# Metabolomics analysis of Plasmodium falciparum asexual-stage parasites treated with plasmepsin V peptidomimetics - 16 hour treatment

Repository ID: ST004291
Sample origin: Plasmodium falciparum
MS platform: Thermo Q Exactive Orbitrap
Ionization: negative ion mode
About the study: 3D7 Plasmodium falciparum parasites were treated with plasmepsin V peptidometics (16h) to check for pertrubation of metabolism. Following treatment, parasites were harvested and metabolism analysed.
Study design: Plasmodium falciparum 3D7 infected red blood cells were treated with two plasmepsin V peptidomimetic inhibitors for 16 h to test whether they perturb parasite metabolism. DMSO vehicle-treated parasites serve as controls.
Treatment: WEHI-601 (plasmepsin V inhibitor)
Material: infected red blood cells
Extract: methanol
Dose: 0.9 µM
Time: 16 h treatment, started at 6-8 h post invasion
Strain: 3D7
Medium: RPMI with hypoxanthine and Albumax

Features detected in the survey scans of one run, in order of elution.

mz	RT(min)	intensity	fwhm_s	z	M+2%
754.085	8.40	1.5e5	18	-	-
312.011	8.40	1.2e5	101	-	-
441.864	8.40	1.0e5	79	-	-
580.316	8.40	8.9e4	4	-	-
235.170	8.40	8.9e4	4	-	-
560.317	8.42	1.0e5	14	2	-
686.281	8.42	9.1e4	28	-	-
100.992	8.42	7.3e4	10	-	-
791.743	8.44	3.0e5	108	-	-
91.639	8.44	6.9e4	30	-	-
897.709	8.45	2.2e5	112	-	-
100.002	8.45	6.5e4	34	-	-
119.050	8.45	5.7e4	6	-	-
132.013	8.45	5.3e4	8	-	-
1014.674	8.47	3.4e5	118	-	-
632.795	8.47	3.3e5	108	-	-
1036.656	8.47	3.2e5	112	-	-
732.094	8.47	1.4e5	18	-	-
758.776	8.47	8.5e4	10	-	-
864.735	8.47	7.3e4	5	-	-
228.902	8.47	6.9e4	7	-	-
169.098	8.48	1.5e5	126	-	-
674.798	8.48	1.2e5	39	-	-
906.738	8.48	7.0e4	10	-	-
208.954	8.50	1.4e5	97	-	-
873.382	8.50	9.1e4	38	-	-
122.977	8.50	7.8e4	12	-	-
185.082	8.50	6.3e4	12	-	-
91.638	8.50	5.7e4	7	-	-
579.277	8.50	5.4e4	31	-	-
368.885	8.52	1.2e5	33	-	-
762.486	8.52	6.6e4	7	-	-
739.263	8.53	9.5e4	23	-	-
730.786	8.53	7.1e4	11	-	-
548.826	8.53	6.6e4	9	-	-
526.832	8.55	2.0e5	105	-	-
185.971	8.55	1.7e5	120	-	-
749.764	8.55	1.3e5	14	-	-
580.315	8.55	8.1e4	8	-	-
727.780	8.55	7.0e4	6	-	-
240.086	8.55	6.7e4	7	-	-
188.968	8.55	6.6e4	13	-	-
228.908	8.56	1.0e5	20	-	-
855.729	8.56	8.3e4	16	-	-
115.076	8.56	8.1e4	9	-	-
1142.618	8.56	7.7e4	21	-	-
1037.156	8.56	6.8e4	7	2	-
772.748	8.56	6.2e4	15	-	-
96.970	8.56	5.4e4	7	-	-
495.842	8.58	8.1e4	6	-	-
780.761	8.60	1.0e5	10	-	-
874.676	8.60	7.0e4	11	-	-
666.281	8.61	1.4e5	9	-	-
124.972	8.61	1.2e5	99	-	-
515.850	8.61	8.5e4	19	-	-
754.420	8.61	5.8e4	9	-	-
116.929	8.63	2.6e5	129	-	-
195.033	8.63	1.6e5	19	-	-
284.268	8.63	7.6e4	11	-	-
188.962	8.63	7.6e4	15	-	-
667.423	8.63	5.9e4	13	-	-
652.817	8.64	8.2e4	6	-	-
931.195	8.64	6.7e4	5	-	-
1001.333	8.64	6.5e4	22	-	-
705.800	8.64	6.4e4	15	-	-
249.055	8.66	2.8e5	19	-	-
122.958	8.66	9.1e4	25	-	-
100.979	8.66	8.4e4	20	-	-
1071.980	8.66	6.9e4	4	-	-
272.018	8.66	6.6e4	4	-	-
243.081	8.66	5.5e4	13	-	-
621.817	8.67	1.4e5	35	-	-
100.975	8.67	6.5e4	5	-	-
420.878	8.67	6.4e4	5	-	-
228.894	8.67	6.2e4	5	-	-
877.710	8.69	2.5e5	96	-	-
336.898	8.69	2.1e5	92	-	-
613.299	8.69	9.5e4	9	-	-
772.247	8.69	7.5e4	23	-	-
1056.653	8.69	7.3e4	8	-	-
696.777	8.71	1.9e5	45	-	-
825.731	8.72	1.5e5	122	-	-
537.832	8.72	1.4e5	47	-	-
760.754	8.72	1.1e5	10	-	-
303.909	8.72	8.8e4	11	-	-
746.755	8.72	6.9e4	26	-	-
661.453	8.72	5.7e4	10	-	-
886.728	8.74	8.6e4	18	-	-
739.263	8.74	8.2e4	14	-	-
747.790	8.74	8.1e4	13	-	-
769.772	8.74	6.9e4	6	-	-
91.639	8.74	6.5e4	16	-	-
580.815	8.74	6.0e4	12	-	-
130.087	8.74	5.2e4	8	-	-
648.119	8.77	1.1e5	8	-	-
290.029	8.77	8.9e4	102	-	-
736.800	8.77	8.9e4	21	-	-
122.958	8.79	8.0e4	20	-	-
142.982	8.79	7.1e4	9	-	-
473.859	8.80	1.3e5	12	-	-
716.791	8.80	9.1e4	12	-	-
188.911	8.80	8.7e4	24	-	-
100.979	8.80	7.1e4	16	-	-
122.952	8.80	6.9e4	6	-	-
100.974	8.80	6.9e4	7	-	-
170.997	8.82	8.0e4	67	-	-
91.639	8.82	6.6e4	11	-	-
939.706	8.82	6.5e4	10	-	-
682.126	8.82	5.7e4	12	-	-
725.809	8.82	5.6e4	7	-	-
944.024	8.83	8.8e4	24	-	-
694.809	8.83	8.6e4	32	-	-
122.977	8.83	7.7e4	11	-	-
727.782	8.83	7.7e4	11	-	-
377.983	8.83	7.6e4	10	-	-
105.936	8.85	1.0e5	22	-	-
833.744	8.85	8.3e4	5	-	-
100.993	8.85	5.6e4	11	-	-
802.743	8.87	2.3e5	106	-	-
601.806	8.88	1.4e5	12	-	-
719.765	8.88	8.1e4	17	-	-
800.772	8.88	7.9e4	7	-	-
641.825	8.88	6.3e4	16	-	-
972.684	8.88	5.9e4	9	-	-
838.061	8.90	8.7e4	6	-	-
122.977	8.90	7.8e4	16	-	-
666.781	8.90	6.6e4	17	-	-
811.764	8.90	6.4e4	21	-	-
379.890	8.90	5.8e4	27	-	-
754.419	8.90	5.8e4	7	-	-
860.050	8.91	1.4e5	15	-	-
100.998	8.91	6.3e4	8	-	-
599.834	8.91	6.2e4	13	-	-
417.976	8.91	5.4e4	17	-	-
663.807	8.93	1.1e5	17	-	-
130.051	8.93	9.6e4	14	-	-
179.561	8.93	8.3e4	8	-	-
762.485	8.93	6.7e4	9	-	-
381.107	8.95	8.3e4	10	-	-
842.766	8.95	6.3e4	20	-	-
504.860	8.95	5.4e4	10	-	-
705.799	8.98	8.0e4	11	-	-
825.228	8.98	6.7e4	10	-	-
179.059	8.99	2.9e5	16	-	-
739.265	8.99	1.1e5	7	-	-
716.790	8.99	7.6e4	5	-	-
110.976	8.99	7.4e4	10	-	-
580.315	8.99	7.3e4	13	-	-
702.793	8.99	5.8e4	11	-	-
683.441	9.01	1.6e5	27	-	-
970.690	9.01	1.1e5	53	-	-
1003.671	9.01	1.0e5	5	-	-
966.013	9.01	9.9e4	15	-	-
171.033	9.01	7.8e4	10	-	-
948.729	9.01	6.5e4	6	-	-
908.709	9.03	2.7e5	120	-	-
789.407	9.03	1.7e5	13	-	-
188.907	9.03	8.1e4	5	-	-
1001.336	9.03	5.2e4	13	-	-
931.694	9.04	1.1e5	20	-	-
826.732	9.04	8.7e4	10	-	-
1037.659	9.04	6.6e4	18	-	-
655.292	9.04	5.5e4	5	-	-
674.799	9.06	1.1e5	15	-	-
979.343	9.06	5.8e4	16	-	-
1098.656	9.07	1.3e5	114	-	-
343.073	9.07	1.3e5	16	1	-
866.720	9.07	9.8e4	4	-	-
116.934	9.07	9.3e4	17	-	-
758.777	9.07	7.9e4	25	-	-
724.772	9.07	7.7e4	4	-	-
188.925	9.07	7.5e4	31	-	-
362.107	9.07	7.2e4	9	-	-
91.639	9.07	6.8e4	10	-	-
1120.630	9.07	5.5e4	7	-	-
772.746	9.09	5.9e4	9	-	-
188.922	9.11	9.9e4	42	-	-
719.264	9.11	9.7e4	33	-	-
100.979	9.11	6.7e4	17	-	-
904.767	9.11	5.8e4	9	-	-
928.718	9.11	5.3e4	9	-	-
134.047	9.12	1.3e5	15	-	-
122.986	9.12	8.1e4	8	-	-
710.121	9.12	8.1e4	9	-	-
122.951	9.12	7.7e4	7	-	-
100.974	9.12	7.0e4	4	-	-
122.958	9.12	6.6e4	5	-	-
652.815	9.12	6.5e4	8	-	-
401.370	9.15	2.2e5	114	-	-
102.990	9.15	9.3e4	43	-	-
295.406	9.15	9.2e4	12	-	-
181.051	9.15	8.6e4	14	-	-
188.968	9.15	8.2e4	14	-	-
495.842	9.15	8.1e4	27	-	-
648.119	9.15	7.6e4	14	-	-
115.076	9.15	7.1e4	5	-	-
1056.653	9.15	5.8e4	22	-	-
633.297	9.17	9.6e4	14	-	-
772.248	9.17	7.3e4	8	-	-
122.982	9.17	7.2e4	4	-	-
